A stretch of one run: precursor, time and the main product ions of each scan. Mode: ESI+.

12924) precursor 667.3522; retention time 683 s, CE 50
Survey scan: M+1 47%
```
667.353;100%
86.060;40%
171.077;35%
127.086;32%
155.082;15%
143.082;14%
141.101;11%
189.089;11%
161.092;10%
```

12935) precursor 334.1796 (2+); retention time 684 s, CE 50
```
86.060;100%
228.408;96%
72.081;42%
228.440;24%
143.082;23%
554.304;19%
400.231;17%
141.103;17%
155.081;14%
77.764;12%
224.498;11%
96.675;11%
238.525;10%
189.234;10%
92.844;10%
339.193;10%
```

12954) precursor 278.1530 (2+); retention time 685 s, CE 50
```
84.081;100%
130.086;39%
147.112;36%
129.102;33%
104.053;30%
61.011;27%
228.417;20%
70.065;13%
94.878;5%
228.396;5%
140.176;5%
135.615;5%
222.143;4%
317.011;4%
62.617;4%
```

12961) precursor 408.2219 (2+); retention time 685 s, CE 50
```
86.060;100%
228.403;74%
427.276;68%
228.451;45%
228.388;40%
115.087;30%
270.668;30%
639.404;29%
653.525;29%
143.185;29%
192.433;25%
```

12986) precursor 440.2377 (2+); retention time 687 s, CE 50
```
228.403;100%
127.087;83%
228.436;62%
725.389;53%
155.082;27%
171.077;26%
136.076;19%
612.346;16%
143.081;15%
175.119;11%
110.072;11%
553.829;10%
425.780;9%
256.991;9%
```

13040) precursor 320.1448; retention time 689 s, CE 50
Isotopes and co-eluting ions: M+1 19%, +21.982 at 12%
```
320.147;100%
70.065;62%
74.060;32%
115.086;19%
99.044;17%
109.947;16%
```

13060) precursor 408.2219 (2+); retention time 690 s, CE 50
```
228.422;100%
86.060;23%
285.167;9%
104.918;7%
94.850;7%
688.708;7%
109.493;6%
```

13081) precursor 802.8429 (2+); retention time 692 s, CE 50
```
228.418;100%
327.169;13%
333.156;13%
171.076;13%
774.349;9%
266.112;9%
157.096;8%
598.122;8%
219.410;8%
173.245;8%
487.878;8%
477.441;8%
534.473;8%
228.442;7%
```

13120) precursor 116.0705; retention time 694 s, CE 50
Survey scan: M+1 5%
```
70.065;100%
116.071;23%
```

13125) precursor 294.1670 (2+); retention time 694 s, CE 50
```
235.119;100%
84.081;56%
110.071;51%
294.167;51%
277.141;45%
228.433;27%
207.124;21%
228.400;18%
70.065;17%
83.060;16%
190.098;14%
84.044;13%
207.088;13%
110.096;13%
249.147;12%
234.135;12%
179.093;11%
86.096;10%
```

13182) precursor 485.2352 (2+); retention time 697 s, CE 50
```
110.071;100%
228.418;79%
239.114;58%
122.072;26%
167.093;22%
195.088;18%
697.646;11%
129.102;10%
150.065;10%
223.155;9%
166.061;9%
589.362;9%
352.198;9%
237.688;8%
241.284;8%
839.337;8%
128.463;7%
```

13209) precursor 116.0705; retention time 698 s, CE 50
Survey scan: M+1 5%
```
70.065;100%
116.071;21%
```

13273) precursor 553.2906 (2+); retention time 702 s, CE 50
```
228.426;100%
667.356;26%
129.102;24%
127.087;19%
228.395;19%
821.417;18%
764.409;14%
141.067;9%
205.457;9%
1025.338;9%
478.423;8%
295.385;8%
229.725;8%
```

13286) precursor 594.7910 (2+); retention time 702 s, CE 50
```
228.418;100%
572.797;24%
594.783;10%
907.109;10%
188.747;9%
213.196;9%
203.719;8%
```

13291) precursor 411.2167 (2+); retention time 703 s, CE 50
```
127.087;100%
228.418;79%
667.352;65%
86.060;24%
155.082;23%
171.076;21%
668.353;18%
143.082;13%
451.066;12%
255.146;12%
555.113;12%
115.087;11%
373.164;10%
158.091;10%
275.154;10%
267.736;9%
```

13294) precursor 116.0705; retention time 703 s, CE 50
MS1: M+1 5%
```
70.065;100%
116.071;23%
```

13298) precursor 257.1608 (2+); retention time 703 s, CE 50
```
70.065;100%
84.081;96%
98.096;75%
228.429;41%
86.096;31%
288.204;24%
98.060;23%
129.103;22%
139.087;22%
112.087;19%
228.397;16%
112.076;11%
175.120;11%
209.093;10%
115.086;9%
96.081;8%
60.056;7%
130.048;7%
```

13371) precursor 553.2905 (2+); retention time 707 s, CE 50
```
228.406;100%
228.438;41%
129.103;28%
667.351;28%
764.407;14%
127.087;14%
821.423;12%
822.415;9%
```

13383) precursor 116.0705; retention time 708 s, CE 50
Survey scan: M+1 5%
```
70.065;100%
116.071;23%
```

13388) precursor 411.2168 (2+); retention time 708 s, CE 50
```
127.087;100%
667.352;66%
155.082;27%
228.402;24%
86.060;21%
228.435;19%
171.077;12%
554.307;12%
668.351;10%
667.222;8%
143.082;7%
140.083;7%
255.146;6%
141.103;6%
268.127;6%
396.187;5%
212.142;5%
497.276;5%
```

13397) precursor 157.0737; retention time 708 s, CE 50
```
111.075;100%
110.071;25%
84.063;13%
94.048;9%
96.064;8%
83.061;7%
95.060;3%
93.044;3%
83.056;2%
84.057;2%
82.053;2%
111.054;1%
```

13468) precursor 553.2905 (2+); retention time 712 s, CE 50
```
228.415;100%
228.467;27%
597.109;17%
274.946;16%
138.823;15%
189.857;15%
228.367;15%
125.480;15%
```

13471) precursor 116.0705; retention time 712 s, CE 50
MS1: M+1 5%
```
70.065;100%
116.071;20%
```

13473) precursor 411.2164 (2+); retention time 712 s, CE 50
```
127.087;100%
667.352;87%
155.081;30%
411.221;22%
86.060;20%
228.407;17%
171.077;17%
668.356;15%
143.082;13%
554.307;11%
255.145;9%
650.324;8%
497.279;8%
312.167;8%
667.212;6%
169.097;6%
141.102;5%
175.118;5%
```

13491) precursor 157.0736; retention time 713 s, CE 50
```
111.075;100%
110.071;23%
84.064;11%
94.048;9%
96.064;7%
83.061;7%
93.045;3%
82.053;2%
95.060;2%
83.056;2%
84.057;2%
111.054;1%
57.053;1%
96.057;1%
56.050;1%
```

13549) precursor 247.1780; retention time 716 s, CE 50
```
84.081;100%
85.084;69%
230.158;6%
130.106;4%
56.049;4%
148.117;3%
129.102;3%
147.113;3%
72.081;2%
130.087;2%
131.090;2%
57.053;1%
101.107;1%
73.084;1%
67.054;1%
184.153;1%
70.065;1%
213.132;1%
```

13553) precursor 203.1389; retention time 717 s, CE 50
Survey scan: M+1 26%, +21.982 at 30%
```
86.096;100%
84.080;39%
132.103;21%
149.829;17%
```

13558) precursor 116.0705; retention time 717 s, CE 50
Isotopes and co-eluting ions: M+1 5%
```
70.065;100%
116.071;19%
```

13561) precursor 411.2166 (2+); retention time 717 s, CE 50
```
127.087;100%
667.352;68%
155.081;27%
86.060;23%
171.077;20%
228.409;15%
143.082;11%
668.358;11%
255.146;8%
650.324;8%
554.306;7%
497.288;6%
537.277;5%
112.087;5%
339.167;4%
169.097;4%
312.168;4%
158.094;4%
```

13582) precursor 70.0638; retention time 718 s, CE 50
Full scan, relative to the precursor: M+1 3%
```
70.065;100%
43.054;1%
68.050;1%
```

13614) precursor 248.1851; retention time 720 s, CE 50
```
84.081;100%
85.084;46%
86.087;14%
231.159;5%
56.049;3%
129.102;2%
72.081;2%
130.105;2%
86.081;2%
248.186;2%
149.117;2%
131.107;2%
147.112;2%
101.107;1%
67.054;1%
148.116;1%
73.084;1%
```

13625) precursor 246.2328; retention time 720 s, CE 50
```
84.081;100%
129.102;5%
147.113;4%
229.155;3%
56.049;3%
72.081;2%
101.107;2%
130.086;1%
67.054;1%
```

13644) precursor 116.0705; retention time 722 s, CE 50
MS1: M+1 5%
```
70.065;100%
116.071;21%
```

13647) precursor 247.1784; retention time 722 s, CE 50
```
84.081;100%
85.084;66%
230.158;5%
130.106;4%
56.049;4%
148.117;3%
129.102;3%
72.081;2%
131.090;2%
147.113;2%
101.107;1%
102.111;1%
57.053;1%
67.054;1%
184.153;1%
```

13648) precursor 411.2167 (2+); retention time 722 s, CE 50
```
127.087;100%
667.352;85%
228.411;50%
155.081;29%
86.060;25%
143.082;17%
171.077;17%
554.304;13%
255.145;10%
668.351;9%
497.283;8%
312.170;8%
113.070;5%
732.709;5%
166.613;5%
225.092;4%
```

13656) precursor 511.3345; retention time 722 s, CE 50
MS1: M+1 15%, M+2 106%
```
70.065;100%
84.081;78%
180.939;37%
429.311;29%
```

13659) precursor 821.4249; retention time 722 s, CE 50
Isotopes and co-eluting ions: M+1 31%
```
821.424;100%
127.086;41%
155.081;16%
212.139;9%
538.527;8%
```

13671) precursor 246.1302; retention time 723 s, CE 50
```
84.081;100%
129.102;5%
229.155;3%
147.113;3%
56.049;2%
130.086;2%
72.081;2%
101.107;2%
67.054;1%
```

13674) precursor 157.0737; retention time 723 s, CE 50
```
111.075;100%
110.071;25%
84.064;12%
94.048;10%
96.064;8%
83.061;7%
93.045;3%
84.058;3%
83.055;3%
82.053;2%
95.061;2%
96.057;2%
94.042;2%
56.050;2%
44.049;1%
96.050;1%
```

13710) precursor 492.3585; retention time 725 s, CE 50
```
72.081;100%
70.065;94%
84.044;70%
86.096;68%
146.891;62%
402.000;62%
307.734;58%
```

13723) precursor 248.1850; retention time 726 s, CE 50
```
84.081;100%
85.084;52%
86.087;11%
72.081;5%
231.162;4%
70.065;3%
86.082;3%
56.050;3%
129.102;3%
```

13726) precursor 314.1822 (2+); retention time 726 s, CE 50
```
228.407;100%
139.087;38%
70.065;37%
86.097;37%
84.081;33%
402.245;22%
209.092;19%
390.993;14%
68.050;13%
123.651;13%
301.291;13%
141.155;12%
90.792;12%
109.809;11%
73.169;11%
91.800;11%
```

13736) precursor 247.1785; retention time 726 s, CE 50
```
84.081;100%
85.084;72%
230.158;6%
130.106;4%
56.049;4%
129.102;3%
70.065;3%
72.081;3%
148.117;3%
147.112;3%
131.090;2%
68.057;1%
101.107;1%
130.086;1%
73.084;1%
```

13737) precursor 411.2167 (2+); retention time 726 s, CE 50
```
127.087;100%
228.432;67%
667.352;66%
228.400;40%
155.082;28%
86.060;17%
148.480;13%
171.077;13%
323.517;12%
529.146;12%
328.665;11%
175.852;11%
221.147;11%
227.025;11%
286.504;10%
```

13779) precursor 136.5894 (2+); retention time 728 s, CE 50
```
70.065;100%
228.423;32%
175.119;18%
60.056;14%
116.071;8%
91.054;8%
158.092;4%
130.098;4%
63.681;3%
64.816;2%
212.994;2%
99.893;2%
```

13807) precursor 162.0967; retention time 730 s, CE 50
```
115.088;100%
87.074;16%
98.062;10%
100.077;9%
162.097;8%
```

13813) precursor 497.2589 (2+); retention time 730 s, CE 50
```
228.406;100%
228.438;39%
475.265;19%
218.240;11%
715.392;10%
282.775;10%
164.015;9%
151.292;9%
131.903;8%
```

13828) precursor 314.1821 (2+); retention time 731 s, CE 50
```
228.425;100%
139.087;27%
167.081;20%
402.248;19%
84.081;19%
70.065;18%
86.097;18%
228.394;14%
197.103;11%
209.092;11%
68.050;9%
319.317;8%
115.087;7%
73.397;7%
345.334;7%
125.140;7%
142.529;7%
72.769;6%
```

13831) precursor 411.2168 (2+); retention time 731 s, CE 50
```
228.409;100%
127.087;18%
228.440;16%
667.352;10%
89.400;7%
213.594;6%
```

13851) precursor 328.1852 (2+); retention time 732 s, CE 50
```
70.065;100%
228.416;43%
84.045;40%
72.081;37%
328.186;28%
388.232;15%
197.104;13%
112.087;12%
115.087;12%
181.098;11%
71.049;11%
268.141;11%
209.092;11%
194.826;10%
581.374;9%
```

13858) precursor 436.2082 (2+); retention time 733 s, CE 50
```
570.300;100%
127.087;79%
653.333;53%
228.432;44%
155.082;34%
228.400;29%
513.279;19%
717.336;17%
255.145;16%
571.310;15%
224.101;14%
650.789;13%
238.120;12%
629.306;12%
164.440;11%
832.184;11%
```

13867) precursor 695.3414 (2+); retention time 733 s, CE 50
```
228.430;100%
171.077;76%
197.104;64%
228.399;59%
936.442;54%
300.120;50%
908.445;43%
187.109;39%
1385.340;31%
376.023;31%
513.246;31%
266.874;29%
403.710;29%
752.322;28%
268.132;27%
```

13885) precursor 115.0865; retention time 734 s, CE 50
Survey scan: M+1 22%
```
70.065;100%
115.087;11%
44.049;5%
101.047;3%
```

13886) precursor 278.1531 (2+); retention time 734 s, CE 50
```
84.081;100%
228.406;94%
70.065;43%
228.438;35%
72.081;22%
129.103;21%
86.096;21%
331.208;18%
175.119;16%
120.081;16%
139.087;14%
104.053;14%
110.071;14%
61.011;13%
122.824;12%
130.086;12%
533.534;11%
203.609;11%
```

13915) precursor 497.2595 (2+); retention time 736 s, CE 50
```
228.403;100%
228.435;43%
678.377;35%
228.381;27%
706.343;27%
620.267;26%
127.086;25%
171.076;24%
168.979;24%
260.482;24%
643.699;22%
```

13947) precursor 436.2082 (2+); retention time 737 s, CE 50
```
228.417;100%
127.087;60%
570.302;57%
653.336;31%
513.280;21%
155.082;18%
181.098;12%
238.118;12%
91.737;11%
364.302;11%
171.102;11%
199.312;10%
300.060;9%
97.117;9%
106.529;9%
```

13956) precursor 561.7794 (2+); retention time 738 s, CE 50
```
228.432;100%
228.400;80%
187.107;72%
129.102;41%
471.269;33%
```

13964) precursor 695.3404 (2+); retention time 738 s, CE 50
```
228.432;100%
228.400;65%
936.458;55%
171.077;53%
454.232;45%
187.108;44%
908.450;35%
669.331;34%
197.103;34%
513.240;26%
155.082;25%
300.121;20%
1175.572;19%
937.449;17%
584.318;17%
778.370;16%
508.198;15%
943.004;14%
```

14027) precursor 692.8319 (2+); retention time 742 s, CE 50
```
228.429;100%
228.385;32%
171.077;26%
228.330;21%
228.491;19%
1001.628;19%
422.097;17%
1203.508;17%
199.938;17%
```

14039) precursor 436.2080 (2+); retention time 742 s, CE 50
```
228.421;100%
127.087;47%
570.298;46%
220.109;27%
155.082;26%
94.920;23%
```

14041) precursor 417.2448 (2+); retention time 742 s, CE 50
```
417.247;100%
228.402;74%
175.119;72%
228.434;60%
112.087;35%
116.070;31%
102.055;29%
215.138;28%
241.131;26%
87.527;24%
158.092;22%
120.628;22%
304.161;21%
91.406;19%
307.682;19%
100.794;18%
```

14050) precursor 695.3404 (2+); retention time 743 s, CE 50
```
187.108;100%
936.457;86%
197.104;72%
171.077;71%
454.230;60%
513.243;47%
228.412;42%
300.120;42%
268.129;39%
155.081;38%
908.459;38%
584.312;37%
485.248;35%
1175.575;31%
1203.569;26%
669.336;26%
721.359;26%
357.177;23%
```

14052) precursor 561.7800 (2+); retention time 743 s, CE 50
```
187.108;100%
228.424;99%
129.103;76%
669.331;52%
171.077;48%
908.467;46%
471.264;37%
459.728;33%
127.087;30%
390.236;28%
223.322;27%
```

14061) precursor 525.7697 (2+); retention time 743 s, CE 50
```
127.087;100%
228.432;86%
896.462;51%
228.400;50%
155.082;31%
879.441;25%
218.229;24%
934.642;23%
640.731;23%
450.491;20%
143.540;19%
```

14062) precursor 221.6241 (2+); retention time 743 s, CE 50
```
228.417;100%
86.060;93%
70.065;49%
68.050;21%
176.119;18%
110.071;16%
127.087;16%
175.121;15%
58.065;10%
131.155;10%
53.032;10%
83.542;10%
327.678;9%
239.702;9%
195.871;9%
211.436;8%
```

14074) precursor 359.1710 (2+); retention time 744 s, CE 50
```
228.411;100%
84.080;27%
88.601;19%
142.612;18%
377.897;17%
126.478;16%
111.440;16%
117.368;15%
412.121;14%
```

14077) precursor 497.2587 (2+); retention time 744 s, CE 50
```
228.418;100%
512.008;8%
244.165;8%
296.694;8%
124.992;7%
351.969;7%
110.190;7%
```

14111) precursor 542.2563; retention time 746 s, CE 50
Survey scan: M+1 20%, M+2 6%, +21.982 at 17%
```
70.065;100%
149.135;39%
453.850;32%
106.932;29%
```

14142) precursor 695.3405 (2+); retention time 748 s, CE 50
```
228.425;100%
187.109;32%
454.230;22%
936.450;19%
300.120;19%
197.103;18%
228.393;17%
908.463;16%
513.237;15%
```

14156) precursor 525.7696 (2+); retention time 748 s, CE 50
```
228.432;100%
228.400;72%
127.087;48%
896.451;24%
600.122;13%
143.082;13%
```

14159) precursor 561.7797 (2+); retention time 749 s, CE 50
```
228.418;100%
811.403;32%
141.102;29%
218.025;25%
127.086;25%
973.955;23%
218.394;22%
163.995;21%
```

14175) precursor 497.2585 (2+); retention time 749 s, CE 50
```
228.407;100%
664.427;23%
130.085;20%
842.863;20%
136.914;19%
177.344;18%
```

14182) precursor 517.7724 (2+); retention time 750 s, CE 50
```
228.417;100%
129.102;36%
517.777;25%
147.328;20%
127.086;19%
638.051;17%
143.294;17%
289.083;15%
```

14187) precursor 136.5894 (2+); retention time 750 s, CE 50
```
70.065;100%
175.119;16%
60.056;12%
116.071;8%
130.097;4%
158.092;3%
71.068;2%
136.590;2%
112.087;2%
228.417;1%
98.060;1%
71.049;1%
```

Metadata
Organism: Escherichia coli
Instrument: Thermo Orbitrap Exploris 240
Run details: material: culture supernatant; strain: clinical isolate; time: 4 h; dose: 4x MIC
Data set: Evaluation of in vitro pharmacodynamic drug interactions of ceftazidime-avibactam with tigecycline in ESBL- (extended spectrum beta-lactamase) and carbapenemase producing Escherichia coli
